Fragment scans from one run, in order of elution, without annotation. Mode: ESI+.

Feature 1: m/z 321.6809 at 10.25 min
104.063 15
161.103 20
188.098 19
211.215 25
230.132 18
239.137 20
243.144 18
248.144 24
253.129 24
267.142 18
273.169 29
281.159 14
282.177 16
283.159 16
284.139 18
285.281 15
287.176 21
287.682 15
291.184 28
291.686 14
295.681 62
296.185 14
296.684 17
303.292 16
303.671 18
304.686 100
305.185 23
305.682 20
312.678 46
312.868 15
313.692 96
314.194 42
314.696 33
319.230 14
320.165 15
321.682 71

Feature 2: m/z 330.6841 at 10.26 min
103.054 7
105.070 14
119.085 17
120.080 12
138.022 11
152.038 7
170.050 7
170.074 6
187.090 7
196.086 21
205.092 25
218.087 13
229.113 8
238.119 9
247.059 8
248.114 7
248.146 6
255.126 7
256.131 14
261.117 8
270.121 7
284.133 10
289.832 6
290.163 8
291.149 9
292.173 9
303.670 32
304.671 13
308.184 7
312.676 56
313.177 19
314.687 7
321.681 100
322.183 26
322.680 10
330.686 73

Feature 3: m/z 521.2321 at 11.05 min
105.032 9
167.085 4
197.061 3
211.075 5
211.113 11
212.118 3
239.106 13
240.111 3
241.122 4
253.090 2
267.102 8
268.103 3
309.110 2
345.077 3
346.082 10
372.101 4
373.107 8
387.121 9
387.158 7
388.130 27
389.134 8
390.140 2
401.134 3
415.154 11
416.157 3
429.171 3
430.177 100
431.181 26
432.184 6
436.130 2
437.135 4
478.179 3
479.184 8
480.186 3
519.270 2
521.232 7

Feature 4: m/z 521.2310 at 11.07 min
105.032 8
183.081 3
211.112 10
239.107 14
240.110 2
241.122 3
267.103 8
309.111 3
346.083 8
347.088 2
373.108 8
387.122 7
387.159 6
388.130 30
389.134 6
415.153 11
416.158 4
430.177 100
431.181 25
432.184 5
437.140 4
479.186 6
480.192 2
521.232 8

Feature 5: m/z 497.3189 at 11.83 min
102.066 1
116.033 1
117.089 2
133.085 7
151.094 1
166.089 1
175.026 2
177.007 1
177.119 1
179.975 1
208.063 1
226.255 2
237.060 2
246.965 1
262.121 3
290.106 1
324.115 1
355.098 1
370.985 1
419.226 3
421.214 1
439.760 1
448.046 1
470.763 1
494.319 4
497.318 100

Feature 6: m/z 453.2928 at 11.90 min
107.068 2
107.965 3
124.084 2
126.969 1
131.000 1
133.086 3
140.999 2
144.077 3
149.011 1
151.062 2
154.061 2
175.037 3
177.113 1
211.983 1
225.117 2
231.086 2
248.076 1
270.923 2
282.883 1
290.085 2
293.075 2
302.968 1
309.305 3
339.100 1
383.155 2
399.308 2
426.116 1
426.140 2
450.283 1
451.289 2
453.293 100

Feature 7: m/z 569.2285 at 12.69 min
109.098 1
119.081 1
129.988 1
140.986 1
145.073 1
150.999 1
158.964 5
175.033 2
177.056 1
184.916 1
200.859 2
211.034 1
219.114 1
220.935 2
226.946 2
226.967 1
252.847 2
259.903 1
267.991 1
284.848 1
316.823 1
334.074 2
372.238 1
377.324 1
384.228 1
396.928 2
398.847 1
418.335 2
431.003 2
438.311 2
440.929 2
444.326 2
460.742 1
480.808 1
482.703 2
569.228 100

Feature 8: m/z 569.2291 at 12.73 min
110.102 1
119.085 2
133.086 3
135.054 1
175.034 2
184.889 2
219.900 1
274.911 1
281.178 1
286.830 2
298.018 1
316.890 1
317.998 1
327.205 1
334.035 1
334.993 1
335.746 1
336.817 1
340.250 1
358.102 1
371.227 1
395.041 1
396.087 1
401.949 1
402.897 1
404.762 1
407.081 1
412.655 1
429.112 2
429.319 1
460.730 2
474.310 1
495.745 1
527.272 1
565.192 1
569.229 100

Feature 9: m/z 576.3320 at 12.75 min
111.044 3
119.085 100
120.088 9
129.053 3
133.064 11
134.067 2
135.079 5
263.128 18
264.131 2
397.200 3
531.275 4
532.273 3

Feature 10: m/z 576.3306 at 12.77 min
111.043 4
119.084 100
120.088 5
129.055 4
133.064 11
135.079 3
263.127 12
264.130 2
397.202 5
531.278 4
532.278 2

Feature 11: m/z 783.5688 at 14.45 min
301.141 4
393.297 100
394.300 21
395.303 3
413.266 56
414.269 12

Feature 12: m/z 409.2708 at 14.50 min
97.100 3
107.966 3
135.050 2
153.124 4
155.121 2
171.005 19
171.191 3
175.032 4
184.889 7
184.973 3
185.890 4
189.014 31
196.111 3
300.910 2
301.141 100
301.733 3
302.144 11
348.285 2
351.240 2
363.344 2
405.338 3
406.251 4
406.347 4
407.253 3
407.297 5
407.350 2
407.396 2

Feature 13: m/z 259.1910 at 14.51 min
95.081 3
101.058 6
101.965 4
104.928 3
111.078 5
112.110 4
117.057 4
127.056 4
128.060 9
128.950 4
129.054 5
129.067 9
130.064 4
132.988 5
139.055 3
155.068 6
156.078 6
166.065 9
166.965 4
167.073 100
167.102 5
167.177 3
168.078 8
178.975 5
181.082 3
181.113 3
182.084 6
183.094 6
193.088 5
213.143 4
217.882 3
218.096 5
220.115 3
230.101 3
241.092 3
247.164 3

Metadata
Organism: Photorhabdus or Xenorhabdus
Acquired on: impact
Preparation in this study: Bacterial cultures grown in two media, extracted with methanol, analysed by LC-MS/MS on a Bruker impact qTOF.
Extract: methanol
Material: bacterial culture extract
Method: Bruker impact qTOF LC-MS/MS
Data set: PhotoXeno Thai screen
